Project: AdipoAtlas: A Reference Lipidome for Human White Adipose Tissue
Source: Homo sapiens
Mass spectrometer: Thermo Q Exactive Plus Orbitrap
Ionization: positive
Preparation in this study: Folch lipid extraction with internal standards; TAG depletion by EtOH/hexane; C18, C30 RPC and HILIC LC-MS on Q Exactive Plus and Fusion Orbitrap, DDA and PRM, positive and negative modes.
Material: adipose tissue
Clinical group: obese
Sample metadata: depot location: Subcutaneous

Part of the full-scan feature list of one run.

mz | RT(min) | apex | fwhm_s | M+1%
214.085 | 37.50 | 2.8e6 | 17 | -
149.023 | 37.51 | 3.1e6 | 3 | -
177.055 | 37.53 | 2.1e6 | 12 | -
214.095 | 37.55 | 2.8e6 | 22 | 9
141.000 | 37.58 | 9.3e6 | 7 | -
159.030 | 37.58 | 2.1e6 | 5 | -
149.023 | 37.60 | 3.6e6 | 3 | -
198.185 | 37.61 | 1.7e7 | 20 | -
145.017 | 37.61 | 2.2e6 | 3 | -
214.085 | 37.61 | 3.1e6 | 13 | -
214.085 | 37.64 | 2.6e6 | 19 | -
158.027 | 37.65 | 3.0e7 | 4 | 7
103.956 | 37.65 | 4.0e6 | 2 | -
217.089 | 37.65 | 2.1e6 | 382 | -
144.982 | 37.66 | 1.6e7 | 3 | -
141.000 | 37.66 | 8.9e6 | 4 | -
199.189 | 37.66 | 2.3e6 | 5 | 6
144.982 | 37.67 | 1.7e7 | 6 | -
141.000 | 37.70 | 8.7e6 | 2 | -
158.027 | 37.71 | 3.0e7 | 5 | 7
177.055 | 37.72 | 2.1e6 | 11 | 15
141.000 | 37.73 | 8.7e6 | 2 | -
149.023 | 37.73 | 3.3e6 | 3 | -
100.076 | 37.76 | 4.9e6 | 8 | -
141.000 | 37.77 | 8.7e6 | 5 | -
103.956 | 37.80 | 4.3e6 | 5 | -
159.030 | 37.83 | 2.2e6 | 8 | -
199.189 | 37.85 | 2.5e6 | 6 | -
103.132 | 37.86 | 8.8e6 | 5 | -
103.956 | 37.87 | 4.2e6 | 3 | -
144.982 | 37.88 | 1.7e7 | 3 | 6
103.956 | 37.90 | 4.0e6 | 4 | -
141.000 | 37.91 | 9.2e6 | 6 | -
158.027 | 37.93 | 3.1e7 | 7 | 7
149.023 | 37.93 | 3.3e6 | 3 | -
214.085 | 37.93 | 2.8e6 | 20 | -
214.095 | 37.95 | 2.6e6 | 10 | -
149.023 | 37.96 | 3.3e6 | 10 | -
164.013 | 37.99 | 2.1e6 | 7 | -
338.342 | 38.02 | 6.1e6 | 1322 | -
100.076 | 38.02 | 4.6e6 | 5 | -
149.023 | 38.02 | 3.3e6 | 7 | -
145.017 | 38.02 | 2.3e6 | 40 | -
177.055 | 38.05 | 2.3e6 | 18 | -
164.013 | 38.05 | 2.2e6 | 4 | -
144.982 | 38.06 | 1.8e7 | 11 | -
146.980 | 38.06 | 8.3e6 | 52 | 5
100.076 | 38.06 | 4.4e6 | 4 | -
103.956 | 38.06 | 4.5e6 | 12 | -
214.095 | 38.06 | 2.8e6 | 16 | 9
158.027 | 38.08 | 3.0e7 | 9 | -
214.085 | 38.08 | 2.9e6 | 19 | -
100.076 | 38.14 | 4.6e6 | 3 | -
158.027 | 38.15 | 3.0e7 | 2 | -
144.982 | 38.16 | 1.7e7 | 4 | -
214.085 | 38.18 | 2.3e6 | 3 | -
105.954 | 38.18 | 2.2e6 | 37 | -
177.055 | 38.18 | 2.1e6 | 4 | -
149.023 | 38.19 | 3.3e6 | 5 | -
198.185 | 38.20 | 1.7e7 | 74 | -
103.956 | 38.20 | 4.5e6 | 5 | -
141.000 | 38.22 | 9.5e6 | 23 | -
159.030 | 38.23 | 2.1e6 | 11 | -
100.076 | 38.24 | 4.8e6 | 10 | -
212.074 | 38.25 | 2.5e6 | 34 | -
158.027 | 38.25 | 3.1e7 | 10 | -
214.085 | 38.26 | 3.2e6 | 9 | -
214.084 | 38.29 | 2.5e6 | 12 | -
158.027 | 38.30 | 3.1e7 | 3 | 7
144.982 | 38.30 | 1.8e7 | 8 | -
199.189 | 38.30 | 2.4e6 | 25 | -
103.956 | 38.31 | 4.3e6 | 6 | -
252.045 | 38.31 | 2.7e6 | 1072 | -
141.000 | 38.32 | 9.2e6 | 3 | -
100.076 | 38.33 | 4.7e6 | 4 | -
149.023 | 38.33 | 3.4e6 | 5 | -
214.084 | 38.34 | 2.7e6 | 7 | -
177.055 | 38.35 | 2.1e6 | 10 | -
145.017 | 38.37 | 2.3e6 | 6 | -
144.982 | 38.38 | 1.7e7 | 4 | -
141.000 | 38.38 | 8.8e6 | 5 | -
164.013 | 38.40 | 2.9e6 | 21 | -
159.011 | 38.40 | 2.9e6 | 13 | -
103.956 | 38.43 | 4.4e6 | 4 | -
214.085 | 38.44 | 2.8e6 | 5 | -
100.076 | 38.44 | 4.2e6 | 3 | -
226.951 | 38.45 | 4.6e6 | 214 | -
141.000 | 38.47 | 9.2e6 | 12 | -
214.084 | 38.48 | 2.6e6 | 5 | -
146.980 | 38.50 | 8.7e6 | 37 | 5
105.954 | 38.50 | 2.1e6 | 20 | -
214.085 | 38.50 | 2.2e6 | 5 | -
144.982 | 38.51 | 1.8e7 | 11 | -
214.095 | 38.51 | 2.8e6 | 37 | -
158.027 | 38.53 | 2.5e7 | 3 | -
149.023 | 38.54 | 3.2e6 | 4 | -
158.027 | 38.55 | 3.1e7 | 7 | -
103.956 | 38.55 | 4.5e6 | 9 | -
149.023 | 38.58 | 3.4e6 | 2 | -
164.013 | 38.58 | 2.5e6 | 21 | -
214.084 | 38.60 | 3.1e6 | 11 | -
145.017 | 38.60 | 2.4e6 | 12 | -
149.023 | 38.61 | 3.4e6 | 6 | -
159.030 | 38.64 | 2.1e6 | 7 | -
100.076 | 38.69 | 4.6e6 | 3 | -
141.000 | 38.70 | 9.2e6 | 9 | -
158.027 | 38.71 | 3.0e7 | 7 | -
214.085 | 38.71 | 2.5e6 | 22 | -
177.055 | 38.71 | 2.2e6 | 10 | -
214.085 | 38.74 | 2.9e6 | 4 | -
103.956 | 38.75 | 5.1e6 | 6 | -
212.074 | 38.75 | 2.4e6 | 18 | -
145.017 | 38.76 | 2.2e6 | 8 | -
177.055 | 38.77 | 2.3e6 | 6 | -
100.076 | 38.78 | 4.6e6 | 5 | -
158.027 | 38.79 | 2.9e7 | 16 | -
103.956 | 38.80 | 4.5e6 | 7 | -
145.017 | 38.80 | 2.3e6 | 10 | -
214.085 | 38.82 | 2.5e6 | 12 | -
164.013 | 38.83 | 2.3e6 | 5 | -
141.000 | 38.85 | 9.3e6 | 12 | -
144.982 | 38.86 | 1.7e7 | 5 | -
105.954 | 38.86 | 2.2e6 | 27 | -
214.095 | 38.90 | 2.5e6 | 11 | -
144.982 | 38.91 | 1.8e7 | 6 | -
103.956 | 38.95 | 4.8e6 | 10 | -
164.013 | 38.95 | 2.2e6 | 6 | -
177.055 | 38.95 | 2.1e6 | 7 | -
100.076 | 38.97 | 4.6e6 | 16 | -
149.023 | 38.97 | 3.4e6 | 17 | -
214.085 | 38.99 | 2.6e6 | 7 | -
164.013 | 38.99 | 2.5e6 | 9 | -
212.074 | 39.02 | 2.6e6 | 28 | -
158.027 | 39.03 | 3.1e7 | 11 | -
141.000 | 39.03 | 9.4e6 | 9 | -
149.023 | 39.08 | 3.1e6 | 5 | -
214.095 | 39.08 | 2.8e6 | 36 | -
159.030 | 39.08 | 2.1e6 | 7 | -
214.085 | 39.10 | 2.3e6 | 12 | -
149.023 | 39.14 | 3.1e6 | 7 | -
145.017 | 39.14 | 2.2e6 | 3 | -
100.076 | 39.16 | 5.0e6 | 20 | -
144.982 | 39.17 | 1.9e7 | 19 | 5
103.956 | 39.17 | 4.4e6 | 4 | -
164.013 | 39.18 | 2.5e6 | 15 | -
145.017 | 39.18 | 2.4e6 | 7 | -
105.954 | 39.20 | 2.2e6 | 7 | -
158.027 | 39.23 | 2.9e7 | 6 | -
177.055 | 39.23 | 2.1e6 | 11 | -
103.956 | 39.24 | 4.6e6 | 5 | -
141.000 | 39.26 | 8.8e6 | 8 | -
214.085 | 39.27 | 2.8e6 | 25 | -
177.055 | 39.27 | 2.2e6 | 7 | -
158.027 | 39.29 | 3.0e7 | 4 | -
141.000 | 39.29 | 9.3e6 | 5 | -
103.956 | 39.29 | 4.9e6 | 4 | -
149.023 | 39.30 | 3.5e6 | 8 | -
145.017 | 39.32 | 2.4e6 | 8 | 7
158.027 | 39.35 | 3.0e7 | 6 | -
144.982 | 39.37 | 1.9e7 | 6 | -
103.956 | 39.37 | 4.7e6 | 4 | -
177.055 | 39.37 | 2.1e6 | 38 | -
214.085 | 39.41 | 2.4e6 | 6 | -
103.132 | 39.43 | 8.2e6 | 3 | -
103.956 | 39.44 | 4.5e6 | 4 | -
141.000 | 39.46 | 9.2e6 | 15 | 8
158.027 | 39.46 | 3.0e7 | 4 | -
212.074 | 39.47 | 2.5e6 | 2 | -
144.982 | 39.48 | 1.7e7 | 4 | -
214.084 | 39.48 | 2.5e6 | 11 | -
158.027 | 39.50 | 2.8e7 | 4 | 7
199.189 | 39.50 | 2.5e6 | 46 | 7
103.132 | 39.51 | 8.6e6 | 5 | -
100.076 | 39.53 | 4.6e6 | 10 | -
149.023 | 39.55 | 3.2e6 | 2 | -
158.027 | 39.62 | 2.9e7 | 5 | -
149.023 | 39.62 | 3.3e6 | 6 | -
406.329 | 39.63 | 3.3e6 | 1075 | -
214.095 | 39.64 | 2.5e6 | 18 | -
100.076 | 39.65 | 4.6e6 | 6 | -
214.084 | 39.67 | 2.6e6 | 16 | -
103.956 | 39.68 | 4.6e6 | 2 | -
149.023 | 39.68 | 3.2e6 | 6 | -
144.982 | 39.69 | 1.9e7 | 11 | -
198.185 | 39.70 | 1.7e7 | 79 | -
144.982 | 39.72 | 1.8e7 | 3 | -
141.000 | 39.72 | 9.2e6 | 7 | -
212.074 | 39.72 | 2.5e6 | 17 | -
164.013 | 39.74 | 2.7e6 | 47 | -
199.189 | 39.74 | 2.1e6 | 2 | -
103.956 | 39.76 | 5.1e6 | 5 | -
158.027 | 39.78 | 2.9e7 | 6 | 7
146.980 | 39.79 | 9.1e6 | 56 | -
103.956 | 39.79 | 4.8e6 | 5 | -
105.954 | 39.82 | 2.4e6 | 13 | -
212.074 | 39.83 | 2.4e6 | 7 | -
214.085 | 39.87 | 2.5e6 | 12 | -
103.956 | 39.88 | 5.0e6 | 8 | -
149.023 | 39.89 | 2.9e6 | 4 | -
149.023 | 39.91 | 3.4e6 | 8 | -
214.085 | 39.91 | 3.2e6 | 17 | -
144.982 | 39.91 | 2.0e7 | 4 | -
214.084 | 39.92 | 2.7e6 | 24 | -
146.980 | 39.97 | 8.9e6 | 4 | -
105.954 | 39.99 | 2.5e6 | 27 | -
144.982 | 40.00 | 2.0e7 | 5 | -
146.980 | 40.05 | 9.1e6 | 12 | -
100.076 | 40.08 | 4.7e6 | 22 | -
149.023 | 40.13 | 3.4e6 | 5 | -
103.956 | 40.14 | 5.3e6 | 3 | -
141.000 | 40.17 | 9.5e6 | 12 | -
100.076 | 40.17 | 4.3e6 | 6 | -
159.030 | 40.17 | 2.1e6 | 16 | -
100.076 | 40.20 | 4.4e6 | 3 | -
103.132 | 40.23 | 8.8e6 | 7 | -
103.956 | 40.23 | 5.2e6 | 8 | -
149.023 | 40.23 | 3.3e6 | 7 | -
177.055 | 40.23 | 2.0e6 | 10 | -
214.084 | 40.24 | 2.7e6 | 9 | -
100.076 | 40.25 | 4.5e6 | 5 | -
214.095 | 40.31 | 2.7e6 | 30 | -
144.982 | 40.32 | 2.0e7 | 4 | -
158.027 | 40.33 | 3.1e7 | 12 | -
146.980 | 40.33 | 9.2e6 | 22 | -
141.000 | 40.34 | 9.7e6 | 15 | -
144.982 | 40.36 | 2.0e7 | 2 | -
214.095 | 40.39 | 2.5e6 | 13 | -
103.956 | 40.40 | 4.8e6 | 4 | -
212.074 | 40.40 | 2.7e6 | 33 | -
144.982 | 40.42 | 2.0e7 | 3 | -
214.085 | 40.43 | 2.7e6 | 10 | -
103.956 | 40.44 | 4.8e6 | 6 | -
149.023 | 40.44 | 3.5e6 | 10 | -
159.011 | 40.46 | 2.7e6 | 50 | -
214.084 | 40.48 | 2.7e6 | 18 | -
177.055 | 40.48 | 2.1e6 | 9 | -
105.954 | 40.48 | 2.2e6 | 3 | -
158.027 | 40.49 | 2.5e7 | 4 | -
100.076 | 40.50 | 4.7e6 | 21 | -
164.013 | 40.53 | 2.6e6 | 22 | -
145.017 | 40.55 | 2.4e6 | 42 | -
141.000 | 40.57 | 9.0e6 | 4 | -
103.956 | 40.57 | 4.7e6 | 5 | -
214.095 | 40.57 | 2.3e6 | 10 | -
159.030 | 40.57 | 2.0e6 | 3 | -
158.027 | 40.61 | 2.9e7 | 3 | -
177.055 | 40.63 | 2.3e6 | 8 | -
144.982 | 40.64 | 2.0e7 | 12 | -
103.956 | 40.64 | 4.8e6 | 5 | -
105.954 | 40.64 | 2.4e6 | 25 | -
214.085 | 40.65 | 2.7e6 | 16 | -
158.027 | 40.66 | 2.8e7 | 3 | 7
199.189 | 40.67 | 2.1e6 | 8 | -
103.956 | 40.74 | 5.1e6 | 7 | -
158.027 | 40.74 | 2.9e7 | 6 | 6
144.982 | 40.74 | 1.9e7 | 3 | -
100.076 | 40.74 | 4.4e6 | 3 | -
149.023 | 40.74 | 3.5e6 | 8 | -
214.084 | 40.76 | 2.6e6 | 8 | -
100.076 | 40.79 | 4.6e6 | 3 | -
212.074 | 40.80 | 2.5e6 | 60 | -
159.030 | 40.81 | 2.1e6 | 4 | -
144.982 | 40.86 | 2.0e7 | 7 | -
214.095 | 40.86 | 2.7e6 | 23 | -
146.980 | 40.87 | 9.4e6 | 20 | 5
198.185 | 40.88 | 1.8e7 | 102 | -
100.076 | 40.90 | 4.6e6 | 11 | -
158.027 | 40.91 | 3.0e7 | 10 | 6
214.084 | 40.92 | 2.4e6 | 16 | -
149.023 | 40.93 | 3.2e6 | 6 | -
103.956 | 40.96 | 5.1e6 | 16 | -
103.132 | 40.97 | 8.7e6 | 14 | -
100.076 | 41.01 | 4.6e6 | 6 | -
149.023 | 41.02 | 3.3e6 | 6 | -
164.013 | 41.03 | 2.7e6 | 52 | -
159.011 | 41.03 | 2.4e6 | 13 | -
103.132 | 41.05 | 8.1e6 | 2 | -
214.085 | 41.05 | 2.2e6 | 8 | -
158.027 | 41.07 | 2.9e7 | 5 | -
141.000 | 41.07 | 9.1e6 | 5 | -
105.954 | 41.07 | 2.6e6 | 11 | -
103.132 | 41.08 | 8.3e6 | 3 | -
159.030 | 41.10 | 2.2e6 | 4 | -
100.076 | 41.12 | 4.7e6 | 3 | -
214.084 | 41.12 | 2.5e6 | 20 | -
149.023 | 41.12 | 3.4e6 | 7 | -
141.000 | 41.14 | 9.0e6 | 3 | -
158.027 | 41.16 | 2.9e7 | 2 | -
103.956 | 41.16 | 4.8e6 | 3 | -
100.076 | 41.17 | 4.4e6 | 4 | -
145.017 | 41.18 | 2.7e6 | 39 | -
144.982 | 41.19 | 2.0e7 | 14 | -
146.980 | 41.19 | 9.9e6 | 15 | -
141.000 | 41.19 | 9.0e6 | 2 | -
103.956 | 41.19 | 5.4e6 | 7 | -
149.023 | 41.19 | 3.4e6 | 5 | -
105.954 | 41.21 | 2.5e6 | 5 | -
100.076 | 41.23 | 4.7e6 | 5 | -
149.023 | 41.25 | 3.3e6 | 5 | -
177.055 | 41.25 | 2.2e6 | 19 | -
144.982 | 41.29 | 2.1e7 | 8 | -
158.027 | 41.30 | 3.0e7 | 9 | 7
214.084 | 41.30 | 3.0e6 | 12 | -
103.956 | 41.35 | 4.8e6 | 3 | -
214.095 | 41.36 | 2.6e6 | 10 | -
158.027 | 41.40 | 2.9e7 | 3 | -
144.982 | 41.40 | 2.1e7 | 2 | -
103.956 | 41.40 | 5.4e6 | 4 | -
177.055 | 41.40 | 2.0e6 | 6 | -
149.023 | 41.41 | 3.2e6 | 4 | -
214.085 | 41.41 | 2.3e6 | 9 | -
100.076 | 41.44 | 4.6e6 | 3 | -
149.023 | 41.44 | 3.3e6 | 5 | -
159.011 | 41.44 | 2.5e6 | 18 | -
177.055 | 41.45 | 2.1e6 | 16 | -
141.000 | 41.48 | 9.0e6 | 8 | -
105.954 | 41.48 | 2.3e6 | 2 | -
146.980 | 41.49 | 9.7e6 | 5 | -
103.956 | 41.51 | 5.5e6 | 6 | -
158.027 | 41.52 | 3.0e7 | 9 | -
100.076 | 41.52 | 4.7e6 | 5 | -
214.085 | 41.55 | 2.2e6 | 12 | -
212.074 | 41.56 | 2.6e6 | 44 | -
159.011 | 41.56 | 2.1e6 | 5 | -
141.000 | 41.57 | 9.0e6 | 5 | -
149.023 | 41.57 | 3.5e6 | 11 | -
100.076 | 41.58 | 5.0e6 | 6 | -
103.956 | 41.60 | 5.3e6 | 7 | -
105.954 | 41.61 | 2.4e6 | 7 | -
144.982 | 41.62 | 2.2e7 | 8 | 5
214.085 | 41.65 | 2.7e6 | 16 | -
214.095 | 41.67 | 2.6e6 | 17 | -
146.980 | 41.68 | 9.3e6 | 3 | -
159.011 | 41.68 | 2.7e6 | 22 | -
103.956 | 41.69 | 5.6e6 | 6 | -
149.023 | 41.70 | 3.1e6 | 5 | -
103.132 | 41.71 | 8.5e6 | 3 | -
105.954 | 41.73 | 2.3e6 | 2 | -
144.982 | 41.74 | 2.1e7 | 4 | -
146.980 | 41.74 | 9.9e6 | 8 | -
103.956 | 41.74 | 5.8e6 | 8 | -
100.076 | 41.74 | 4.7e6 | 10 | -
149.023 | 41.74 | 3.2e6 | 3 | -
158.027 | 41.75 | 3.0e7 | 11 | -
177.055 | 41.75 | 2.2e6 | 20 | -
214.095 | 41.77 | 2.3e6 | 7 | -
158.027 | 41.78 | 2.9e7 | 2 | 8
214.084 | 41.84 | 2.9e6 | 9 | -
146.980 | 41.85 | 9.6e6 | 8 | 5
144.982 | 41.86 | 2.1e7 | 3 | -
105.954 | 41.86 | 2.4e6 | 7 | -
100.076 | 41.88 | 4.3e6 | 3 | -
149.023 | 41.89 | 3.4e6 | 10 | -
141.000 | 41.91 | 9.0e6 | 18 | -
214.084 | 41.91 | 2.6e6 | 8 | -
144.982 | 41.93 | 2.1e7 | 3 | -
103.956 | 41.94 | 5.8e6 | 6 | -
100.076 | 41.95 | 4.8e6 | 4 | -
226.951 | 41.95 | 4.5e6 | 47 | -
103.132 | 41.96 | 8.7e6 | 14 | -
158.027 | 41.97 | 3.0e7 | 3 | -
141.000 | 41.97 | 9.3e6 | 4 | -
144.982 | 42.03 | 2.0e7 | 7 | -
141.000 | 42.03 | 9.0e6 | 5 | -
214.084 | 42.03 | 2.1e6 | 7 | -
103.956 | 42.04 | 5.5e6 | 8 | -
214.084 | 42.05 | 2.1e6 | 11 | -
158.027 | 42.08 | 2.9e7 | 4 | -
198.185 | 42.08 | 1.7e7 | 13 | -
149.023 | 42.08 | 3.5e6 | 5 | -
100.076 | 42.09 | 4.6e6 | 9 | -
159.011 | 42.10 | 2.7e6 | 21 | -
214.095 | 42.12 | 2.9e6 | 27 | 9
105.954 | 42.12 | 2.6e6 | 9 | -
100.076 | 42.14 | 4.3e6 | 2 | -
158.027 | 42.16 | 3.0e7 | 7 | -
149.023 | 42.16 | 3.3e6 | 2 | -
100.076 | 42.17 | 4.5e6 | 2 | -
149.023 | 42.20 | 3.2e6 | 5 | -
177.055 | 42.21 | 2.2e6 | 11 | -
100.076 | 42.21 | 4.4e6 | 4 | -
105.954 | 42.22 | 2.3e6 | 3 | -
214.084 | 42.24 | 2.4e6 | 10 | -
214.085 | 42.25 | 2.4e6 | 9 | -
144.982 | 42.26 | 2.2e7 | 5 | -
159.030 | 42.26 | 2.2e6 | 15 | -
105.954 | 42.27 | 2.5e6 | 2 | -
158.027 | 42.28 | 2.9e7 | 5 | -
146.980 | 42.28 | 9.9e6 | 21 | -
103.956 | 42.28 | 5.7e6 | 12 | -
214.095 | 42.29 | 2.5e6 | 8 | -
158.027 | 42.33 | 3.0e7 | 7 | -
226.951 | 42.33 | 4.2e6 | 11 | -
149.023 | 42.33 | 3.4e6 | 5 | -
105.954 | 42.33 | 2.3e6 | 2 | -
146.980 | 42.35 | 9.4e6 | 3 | 5
177.055 | 42.35 | 2.2e6 | 9 | -
100.076 | 42.36 | 4.5e6 | 9 | -
214.084 | 42.37 | 2.5e6 | 13 | -
141.000 | 42.38 | 9.4e6 | 25 | -
